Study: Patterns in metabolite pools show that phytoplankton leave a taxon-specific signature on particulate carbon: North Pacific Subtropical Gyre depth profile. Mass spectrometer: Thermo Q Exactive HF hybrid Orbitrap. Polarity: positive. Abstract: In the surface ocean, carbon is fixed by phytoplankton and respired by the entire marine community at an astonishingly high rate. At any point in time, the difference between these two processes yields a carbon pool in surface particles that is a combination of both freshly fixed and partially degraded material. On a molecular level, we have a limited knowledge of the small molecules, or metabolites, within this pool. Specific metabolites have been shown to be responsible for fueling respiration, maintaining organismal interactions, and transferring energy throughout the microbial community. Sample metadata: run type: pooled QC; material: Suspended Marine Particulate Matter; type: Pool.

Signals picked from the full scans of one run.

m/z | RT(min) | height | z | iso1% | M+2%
214.115 | 2.72 | 6.2e4 | - | - | -
299.258 | 2.72 | 4.6e4 | - | - | -
303.142 | 2.73 | 5.1e4 | - | - | -
298.186 | 2.73 | 7.7e4 | - | - | -
326.218 | 2.73 | 6.0e4 | - | - | -
213.283 | 2.73 | 6.0e4 | - | - | -
214.901 | 2.73 | 5.7e4 | - | - | -
281.160 | 2.73 | 5.5e4 | - | - | -
142.052 | 2.73 | 5.2e4 | - | - | -
197.117 | 2.73 | 3.5e4 | - | - | -
189.087 | 2.73 | 3.3e4 | - | - | -
99.014 | 2.74 | 4.8e4 | - | - | -
189.060 | 2.74 | 3.3e4 | - | - | -
110.522 | 2.75 | 2.2e5 | - | - | -
171.102 | 2.76 | 5.3e4 | - | - | -
109.065 | 2.76 | 3.8e4 | - | - | -
114.111 | 2.76 | 3.7e4 | - | - | -
172.170 | 2.76 | 3.5e4 | - | - | -
210.059 | 2.77 | 5.8e5 | - | - | -
141.047 | 2.77 | 2.9e5 | - | - | -
113.024 | 2.77 | 2.7e5 | - | - | -
200.038 | 2.77 | 2.5e5 | - | - | -
111.044 | 2.77 | 1.9e5 | - | - | -
145.050 | 2.77 | 1.3e5 | - | - | -
109.029 | 2.77 | 1.2e5 | - | - | -
120.981 | 2.77 | 9.6e4 | - | - | -
230.065 | 2.77 | 5.5e4 | - | - | -
151.112 | 2.77 | 5.2e4 | - | - | -
245.096 | 2.77 | 5.1e4 | - | - | -
217.107 | 2.77 | 5.0e4 | - | - | -
141.055 | 2.77 | 4.8e4 | - | - | -
195.138 | 2.77 | 4.0e4 | - | - | -
215.164 | 2.77 | 3.8e4 | - | - | -
213.149 | 2.77 | 3.8e4 | - | - | -
137.096 | 2.77 | 3.7e4 | - | - | -
186.981 | 2.77 | 3.6e4 | - | - | -
444.163 | 2.77 | 3.6e4 | - | - | -
215.980 | 2.77 | 3.5e4 | - | - | -
136.076 | 2.77 | 3.4e4 | - | - | -
146.081 | 2.77 | 3.4e4 | - | - | -
132.113 | 2.77 | 6.9e4 | - | - | -
145.097 | 2.78 | 2.1e5 | - | - | -
154.098 | 2.78 | 1.4e5 | - | - | -
388.254 | 2.78 | 8.3e4 | - | - | -
356.192 | 2.79 | 1.4e5 | - | - | -
384.223 | 2.79 | 9.9e4 | - | - | -
339.165 | 2.79 | 4.6e4 | - | - | -
214.064 | 2.80 | 6.8e4 | - | - | -
295.165 | 2.81 | 4.5e4 | - | - | -
97.515 | 2.81 | 4.3e4 | - | - | -
400.254 | 2.82 | 4.2e4 | - | - | -
135.081 | 2.83 | 3.6e4 | - | - | -
115.070 | 2.83 | 3.8e4 | - | - | -
111.044 | 2.84 | 4.3e5 | - | - | -
141.047 | 2.84 | 2.9e5 | - | - | -
113.024 | 2.84 | 2.8e5 | - | - | -
109.029 | 2.84 | 2.4e5 | - | - | -
129.055 | 2.84 | 1.9e5 | - | - | -
115.039 | 2.84 | 1.8e5 | - | - | -
126.055 | 2.84 | 1.6e5 | - | - | -
124.040 | 2.84 | 1.5e5 | - | - | -
114.055 | 2.84 | 1.3e5 | - | - | -
145.050 | 2.84 | 1.3e5 | - | - | -
141.055 | 2.84 | 1.2e5 | - | - | -
128.071 | 2.84 | 1.1e5 | - | - | -
142.051 | 2.84 | 6.4e4 | - | - | -
171.101 | 2.84 | 5.2e4 | - | - | -
151.075 | 2.84 | 4.9e4 | - | - | -
138.055 | 2.84 | 4.5e4 | - | - | -
136.076 | 2.84 | 4.5e4 | - | - | -
183.138 | 2.84 | 4.3e4 | - | - | -
197.117 | 2.84 | 3.7e4 | - | - | -
274.122 | 2.84 | 3.6e4 | - | - | -
232.120 | 2.85 | 5.4e4 | - | - | -
377.178 | 2.85 | 4.5e4 | - | - | -
214.064 | 2.86 | 6.4e4 | - | - | -
99.014 | 2.86 | 4.3e4 | - | - | -
197.993 | 2.86 | 3.8e4 | - | - | -
184.540 | 2.86 | 3.8e4 | - | - | -
171.101 | 2.87 | 5.5e4 | - | - | -
128.090 | 2.87 | 3.6e4 | - | - | -
372.223 | 2.87 | 7.1e4 | - | - | -
97.515 | 2.87 | 3.4e4 | - | - | -
355.197 | 2.88 | 3.7e4 | - | - | -
189.060 | 2.88 | 3.6e4 | - | - | -
121.101 | 2.89 | 3.8e4 | - | - | -
180.575 | 2.89 | 3.3e4 | - | - | -
304.691 | 2.91 | 4.5e4 | - | - | -
199.133 | 2.91 | 4.2e4 | - | - | -
146.081 | 2.91 | 3.4e4 | - | - | -
102.055 | 2.92 | 6.7e5 | - | - | -
90.056 | 2.92 | 5.7e5 | 1 | 12 | -
127.087 | 2.92 | 5.2e5 | - | - | -
113.024 | 2.92 | 2.9e5 | - | - | -
141.091 | 2.92 | 1.5e5 | - | - | -
115.039 | 2.92 | 1.1e5 | - | - | -
171.102 | 2.92 | 1.0e5 | - | - | -
145.050 | 2.92 | 9.9e4 | - | - | -
169.122 | 2.92 | 9.0e4 | - | - | -
361.147 | 2.92 | 8.9e4 | - | - | -
